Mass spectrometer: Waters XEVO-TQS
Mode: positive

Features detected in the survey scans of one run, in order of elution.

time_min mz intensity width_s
6.78 98.078 5.5e7 29
6.78 97.758 5.4e7 31
6.78 98.206 5.1e7 27
6.78 214.631 4.0e7 12
6.78 214.503 4.0e7 10
6.78 214.567 3.8e7 12
6.78 214.439 3.6e7 12
6.78 97.502 3.6e7 12
6.78 97.438 2.7e7 12
6.78 462.367 2.2e7 8
6.78 84.757 1.8e7 10
6.78 462.495 1.8e7 8
6.78 81.683 1.8e7 8
6.78 84.885 1.7e7 10
6.78 101.921 1.6e7 8
6.78 100.128 1.6e7 31
6.78 84.629 1.6e7 10
6.78 84.693 1.5e7 8
6.78 81.363 1.5e7 10
6.78 99.935 1.4e7 31
6.78 81.747 1.4e7 8
6.78 84.565 1.4e7 10
6.78 99.807 1.3e7 31
6.81 167.307 9.8e7 29
6.81 255.870 8.9e7 22
6.81 255.934 8.9e7 22
6.81 255.998 8.7e7 24
6.81 256.062 8.3e7 22
6.81 255.742 8.1e7 22
6.81 255.614 8.0e7 24
6.81 166.474 7.5e7 27
6.81 256.126 7.4e7 22
6.81 97.886 6.7e7 29
6.81 255.485 6.5e7 24
6.81 98.014 6.4e7 29
6.81 125.424 6.2e7 31
6.81 167.371 6.1e7 31
6.81 98.142 5.3e7 29
6.81 97.566 5.0e7 27
6.81 255.421 4.9e7 22
